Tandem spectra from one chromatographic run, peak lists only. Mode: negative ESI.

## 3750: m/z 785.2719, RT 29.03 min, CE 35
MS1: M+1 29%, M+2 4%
491.2078 999
699.3815 45

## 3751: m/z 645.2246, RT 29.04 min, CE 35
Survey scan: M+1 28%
293.0528 234
309.1187 999
332.9655 539
369.3783 415
392.8731 254
394.9271 551
415.1673 432
469.3947 311
479.2374 882
501.4733 551
505.5851 328
511.4109 245
519.3792 619
541.8813 264
559.1392 279
601.0526 121
627.5074 666

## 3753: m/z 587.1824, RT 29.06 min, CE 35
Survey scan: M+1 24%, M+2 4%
174.9861 54
207.2292 180
248.9454 999
279.2413 27
293.0124 552
351.3147 35
455.4555 50
539.3521 45
543.2123 40
569.7197 29

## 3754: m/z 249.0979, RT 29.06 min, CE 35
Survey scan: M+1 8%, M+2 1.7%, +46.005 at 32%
87.0099 247
113.0791 153
129.0576 333
130.9316 154
171.0128 130
184.9509 75
189.0893 344
191.1414 297
201.0410 729
203.2388 999
220.1040 193
231.1172 486

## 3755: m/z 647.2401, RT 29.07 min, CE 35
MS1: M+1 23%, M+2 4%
221.2080 185
248.8683 716
292.9938 275
331.3548 88
352.8066 489
353.4245 999
355.3436 94
380.1159 59
490.0355 91
508.1708 172
511.5977 119
517.0627 87
532.9673 128
561.2237 163
585.6201 245
601.3044 108
611.3967 165
629.8980 59

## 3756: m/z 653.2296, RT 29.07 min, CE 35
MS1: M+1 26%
197.1704 72
204.9399 65
211.1779 40
255.0546 113
292.7188 42
299.2438 51
301.2892 382
353.1931 999
369.1669 311
483.5319 65
491.2554 133
505.1343 111
519.2162 291
531.4835 47
555.2117 47
565.1364 85
567.4257 473
591.3755 251
593.1707 54
609.0377 400
635.2742 493

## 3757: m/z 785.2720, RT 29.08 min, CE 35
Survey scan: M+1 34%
491.3587 999
741.0864 24

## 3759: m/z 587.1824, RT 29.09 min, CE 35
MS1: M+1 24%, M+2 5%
207.0243 109
248.9709 979
292.7205 999
505.8076 28
541.1363 23
569.4529 52

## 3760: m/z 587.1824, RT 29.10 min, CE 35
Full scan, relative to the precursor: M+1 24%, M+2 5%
207.1479 133
208.1990 72
248.9498 906
250.0292 310
269.3111 26
292.7906 999
293.8152 158
351.0738 129
352.3370 87
377.8741 77
390.1415 22
397.4385 40
470.2986 37
471.1664 31
501.7792 22
543.2734 116
554.6868 26
569.2093 56
569.9584 96
571.4056 30

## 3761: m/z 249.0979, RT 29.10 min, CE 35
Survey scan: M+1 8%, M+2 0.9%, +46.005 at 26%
80.9890 98
120.9572 145
161.0593 723
168.8626 111
177.1750 102
185.1447 211
189.2087 102
201.0991 183
203.1282 462
204.9557 347
219.9180 191
231.1107 999

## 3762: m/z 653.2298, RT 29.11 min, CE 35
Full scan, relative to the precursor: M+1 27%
201.1186 75
300.9146 398
353.2087 526
565.2766 178
567.5220 999
591.4187 209
609.2213 331
617.3754 156
635.3857 280

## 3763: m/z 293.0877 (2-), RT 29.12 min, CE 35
96.6573 322
160.9777 323
162.2604 401
162.9328 159
180.9255 202
191.3881 194
211.0264 663
212.9076 69
248.9467 671
266.4165 175
275.0287 999

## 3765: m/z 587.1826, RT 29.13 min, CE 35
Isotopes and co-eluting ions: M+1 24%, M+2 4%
207.1278 55
249.0847 999
292.8147 293
422.0939 23
543.2515 62

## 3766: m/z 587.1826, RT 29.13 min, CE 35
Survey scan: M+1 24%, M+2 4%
207.1731 126
208.2130 51
248.9361 999
250.0464 329
292.1116 152
292.9728 762
294.0275 112
341.1444 41
351.1597 136
352.2363 27
466.1988 28
500.4240 21
532.9218 25
542.5731 75
544.0085 57
544.6085 75
546.1221 45
552.3967 32
558.2228 23
565.1504 48

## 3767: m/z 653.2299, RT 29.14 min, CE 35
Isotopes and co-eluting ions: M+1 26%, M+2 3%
254.9039 207
257.1983 139
329.2378 165
353.2372 962
359.3740 223
502.3402 339
533.1583 239
537.2425 660
567.5087 810
576.8618 192
591.3951 509
593.4945 604
609.5029 503
617.4582 999
619.3936 152
635.2861 234

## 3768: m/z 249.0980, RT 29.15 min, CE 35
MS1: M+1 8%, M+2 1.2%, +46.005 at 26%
115.1357 130
151.1384 184
160.9123 353
170.9727 266
187.0930 363
189.0952 427
202.9671 999
205.1676 501
207.2395 128
219.0132 104
231.1878 238

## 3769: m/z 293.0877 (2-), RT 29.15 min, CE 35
130.9148 180
161.0413 169
173.2915 207
213.2273 159
219.0100 476
221.1977 764
231.2147 101
233.1147 999
235.3824 232
248.9991 576
257.2684 282
274.9918 453

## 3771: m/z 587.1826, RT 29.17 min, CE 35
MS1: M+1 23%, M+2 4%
230.9751 70
249.0072 999
249.9616 257
277.1529 103
292.7044 910
293.6850 588
309.0582 48
351.0756 844
352.3760 160
380.2524 65
407.4754 105
427.5088 104
454.3666 104
482.1707 229
502.3920 38
513.2120 102
527.2288 163
543.9596 57
544.7859 33
569.1575 151
570.2391 103
571.4403 49

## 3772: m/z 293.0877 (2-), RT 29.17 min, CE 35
97.0704 135
114.1967 140
121.2122 189
144.8383 379
163.5232 175
164.7058 339
172.9724 487
176.9800 195
181.2490 496
187.1705 999
204.9661 708
211.1010 362
213.1105 314
221.0935 254
233.1490 343
247.2646 195
249.1023 600
275.1369 200

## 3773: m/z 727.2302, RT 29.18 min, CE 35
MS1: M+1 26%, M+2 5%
301.1530 24
321.0255 24
431.0403 50
432.0971 93
433.1808 999
623.4079 32
709.2959 281

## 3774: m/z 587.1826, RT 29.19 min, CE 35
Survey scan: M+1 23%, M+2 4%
176.9785 63
185.0654 36
195.8910 270
208.1027 107
248.8350 460
249.9518 433
251.0235 230
257.2087 36
292.7088 978
293.9740 999
376.2738 176
379.1816 36
413.3904 135
427.1365 59
457.3047 135
459.3065 112
461.4327 159
467.2772 237
483.2573 92
491.2195 312
501.2811 337
502.8690 180
535.1003 92
544.5447 84
545.3202 180
546.9224 124
558.2697 116
571.2819 649

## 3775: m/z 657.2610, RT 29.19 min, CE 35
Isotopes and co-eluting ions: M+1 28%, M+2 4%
249.0578 151
250.1258 249
299.9752 232
307.1212 374
322.2672 82
342.2989 259
345.8748 95
363.2483 484
364.4346 216
450.1292 410
452.2883 94
458.3599 150
466.2092 42
477.4455 120
524.4803 142
540.4553 219
542.0955 189
559.9124 83
567.1268 95
570.5030 176
572.1708 537
573.4449 57
592.3046 95
613.1229 119
627.8923 105
640.2518 999

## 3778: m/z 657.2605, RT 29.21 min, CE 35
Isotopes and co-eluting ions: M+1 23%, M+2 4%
259.2921 205
292.8466 147
304.1254 120
312.7941 48
323.8364 142
345.9435 114
360.0100 91
361.8994 63
363.3843 84
364.3484 320
424.2811 83
467.9608 205
476.2935 87
478.5294 51
509.4832 123
541.3668 276
542.0762 69
544.3603 195
572.3143 268
592.1646 135
596.2393 200
612.8013 105
613.9792 228
622.0933 245
640.2615 999
650.1558 121

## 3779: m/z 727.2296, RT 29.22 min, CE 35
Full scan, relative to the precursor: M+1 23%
321.1205 55
387.0638 45
405.1570 23
431.1483 40
432.1548 98
433.2626 999
623.1473 58
641.1379 20
709.2006 511

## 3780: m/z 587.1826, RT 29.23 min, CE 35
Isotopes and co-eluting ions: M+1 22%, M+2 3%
196.8731 158
221.0652 316
227.1490 320
250.8318 213
309.2930 45
347.2331 343
352.2753 134
353.4306 619
413.3870 168
427.3791 519
451.2723 111
455.6700 137
461.0606 256
473.3061 269
483.3332 184
500.9718 133
502.2908 113
503.4659 126
527.0480 476
541.6153 124
543.3314 255
545.2946 312
553.5457 334
569.3745 192
571.1793 999

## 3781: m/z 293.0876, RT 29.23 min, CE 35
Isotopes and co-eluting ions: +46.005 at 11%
110.9145 112
128.8996 128
136.9619 275
139.0062 999
139.9356 66
153.0829 39
161.0170 97
181.1301 209
182.9921 351
185.0408 772
205.1845 70
207.1567 89
221.0229 56
223.1833 27
227.2255 156
233.2735 66
235.2014 156
249.0938 519
251.0919 799
265.1214 120
275.0139 33
277.2274 260

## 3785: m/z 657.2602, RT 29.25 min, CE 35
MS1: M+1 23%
226.9784 27
248.7560 105
250.2485 39
294.1453 51
305.3704 47
363.0803 43
364.3720 181
376.3600 100
378.2919 94
406.0385 43
528.4216 171
530.0049 68
542.3121 204
543.4879 25
544.3656 26
572.1273 316
614.5491 57
628.4894 81
640.2170 999

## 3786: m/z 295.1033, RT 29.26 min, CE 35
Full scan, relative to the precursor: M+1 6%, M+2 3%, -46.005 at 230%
87.0578 53
100.8839 22
119.0454 55
127.8708 30
133.0378 60
139.0819 747
149.0808 58
160.8366 263
174.9096 60
183.1397 64
185.1172 243
186.1213 20
189.2180 28
191.1364 38
207.0718 81
209.1072 54
227.2837 69
233.1223 333
234.1011 32
235.0706 102
249.0709 523
251.1329 999
254.8071 104
267.1915 98
277.1097 146

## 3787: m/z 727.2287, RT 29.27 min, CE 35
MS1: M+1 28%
303.0589 68
321.2141 61
387.0792 72
405.1741 64
431.1440 45
432.0566 86
433.2859 681
521.3241 20
581.2770 24
623.3026 113
667.1190 45
685.2823 60
709.1797 999

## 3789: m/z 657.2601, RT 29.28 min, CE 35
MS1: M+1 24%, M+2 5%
249.0935 190
292.1552 40
292.9315 176
345.3506 24
363.1896 999
475.5140 26
497.3535 28
523.1429 32
541.2033 73
571.4476 28
613.0051 256
623.3177 25
639.2021 214

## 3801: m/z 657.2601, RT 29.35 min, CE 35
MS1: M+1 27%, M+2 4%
249.0087 203
292.2526 54
292.9493 242
363.1718 999
373.2751 25
493.1049 27
535.2221 41
540.5837 99
541.5943 25
561.7369 20
567.1556 36
571.2919 68
610.7867 39
611.7119 31
612.5674 91
613.1806 109
621.0642 24
639.2817 206

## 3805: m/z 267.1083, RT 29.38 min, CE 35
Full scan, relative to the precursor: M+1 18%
86.9174 30
96.9566 116
119.0080 40
129.1553 100
131.0160 50
137.1107 68
158.9995 40
161.1868 122
167.0221 49
169.1642 41
175.0904 68
193.0442 49
195.0154 111
204.9766 31
205.9264 26
207.0781 89
221.1095 999
222.1480 30
223.1374 327
233.0694 181
237.1297 42
249.1743 191

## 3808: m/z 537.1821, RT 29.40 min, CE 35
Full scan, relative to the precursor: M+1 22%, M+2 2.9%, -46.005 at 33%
159.0036 97
217.2300 196
243.1143 211
279.1998 71
309.3738 152
318.0342 239
329.1671 51
331.0976 70
349.3036 66
375.3746 465
405.0664 104
407.3392 28
411.2649 73
431.2919 216
445.0665 75
449.1148 173
451.4124 589
465.2888 120
475.4200 88
485.3695 71
490.2498 531
491.4367 133
492.9385 202
495.0033 68
501.5742 212
519.3997 999

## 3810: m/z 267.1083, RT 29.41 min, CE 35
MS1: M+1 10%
128.9979 26
137.1227 59
161.0261 240
165.1057 76
175.1609 31
176.9390 111
179.0531 129
193.1914 68
195.1499 46
205.0257 44
207.0428 358
221.0578 999
223.2530 133
233.1694 162
235.1137 64
240.1536 226
249.1849 605
250.0881 61

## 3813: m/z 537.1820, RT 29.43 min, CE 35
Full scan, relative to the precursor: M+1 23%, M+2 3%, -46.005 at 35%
160.8737 93
173.0637 35
195.0910 26
212.9996 108
243.1955 59
279.2096 160
285.1465 70
291.1354 33
308.8115 179
314.9801 50
324.7319 421
329.1038 192
334.1706 87
339.2504 186
353.3669 130
359.2580 419
373.0348 293
375.2104 350
391.4691 66
393.7891 78
405.3546 125
411.2552 62
420.5004 128
421.5158 237
435.2555 65
438.4258 60
449.1160 106
450.0169 48
451.1677 54
453.2103 52
459.0342 49
489.0443 62
491.1728 999
493.1752 331
500.8699 329
519.2572 428

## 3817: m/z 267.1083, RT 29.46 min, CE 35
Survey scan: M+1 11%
122.9959 51
130.9557 115
137.0016 42
163.1618 36
168.9986 67
175.0486 103
181.1269 55
207.1534 763
210.8722 37
216.7996 68
221.2016 999
222.1284 41
223.1342 181
235.2269 24
239.2477 220
249.2032 522
250.0261 47
251.9059 78

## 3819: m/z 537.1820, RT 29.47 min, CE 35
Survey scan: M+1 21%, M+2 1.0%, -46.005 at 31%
172.9250 159
199.1220 109
231.2921 215
260.9814 80
279.1138 60
284.8240 101
287.3072 345
315.2055 188
363.1116 125
373.2690 237
375.2869 68
377.1656 200
379.2291 226
401.2268 60
405.2405 257
407.4342 114
411.2870 192
417.1923 64
419.0493 60
421.3698 274
433.2650 117
437.3958 241
438.0842 152
439.2448 159
451.3071 532
461.5025 72
475.4372 218
477.0726 88
491.2598 763
493.2508 527
499.1750 68
503.4869 75
507.5592 67
519.4052 999

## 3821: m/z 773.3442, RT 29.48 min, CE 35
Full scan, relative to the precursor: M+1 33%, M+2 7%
286.8266 162
308.9949 414
317.1964 345
321.2165 500
341.0718 240
367.2924 563
383.1024 169
420.9109 317
483.1284 443
491.3292 267
507.8687 427
510.0372 179
545.0505 288
593.5390 980
603.6503 388
627.4077 376
634.5902 516
641.8677 161
643.3143 652
644.6487 317
645.6177 231
652.5398 147
653.2066 338
654.4250 271
675.2335 251
683.2465 359
685.7045 345
697.1047 295
707.5498 607
719.3728 147
727.2086 401
729.0224 683
738.9910 316
740.5741 157
742.3213 378
755.2230 999

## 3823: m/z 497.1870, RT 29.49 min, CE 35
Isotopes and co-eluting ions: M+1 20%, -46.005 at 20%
144.9510 42
158.8588 38
160.8777 38
191.0941 34
192.9424 171
251.8779 58
261.1837 47
276.0642 44
277.2339 58
288.9816 33
293.2694 50
310.8148 79
311.9646 44
321.3982 48
335.2258 49
337.1248 105
351.2986 171
354.1578 37
363.1911 136
365.2432 59
366.0944 88
372.8727 54
375.3406 43
381.3694 85
390.1659 33
412.4691 39
437.2440 142
451.2611 999
452.4376 60
453.1393 262
454.2104 40
461.3492 233
463.4672 71
467.2313 36
477.8361 99
479.0634 409

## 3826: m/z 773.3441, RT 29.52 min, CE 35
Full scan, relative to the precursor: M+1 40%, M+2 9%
275.0178 86
298.1868 45
309.1895 86
341.0419 217
377.7907 49
420.9125 62
463.3845 74
465.2888 62
477.1254 72
483.0150 91
495.1831 44
496.1995 60
510.2692 57
560.9540 116
571.5805 147
592.5668 86
594.3407 81
602.2985 50
603.6332 164
610.3587 261
644.3455 48
653.3942 122
686.1078 49
695.2445 61
699.6456 72
708.6569 72
713.3360 71
720.6351 174
721.9835 310
725.2416 182
729.3314 294
730.2785 227
739.5485 52
740.5380 46
755.2601 999
756.4485 191

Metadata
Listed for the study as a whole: Petroselinum crispum, blank sample
MS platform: LTQ-FT (Thermo Fisher Scientific)
This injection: treatment: cultivation shelf grown, 15N labeled; organism: Petroselinum crispum; tissue: shoot
Project: LC-MS analysis of parsley
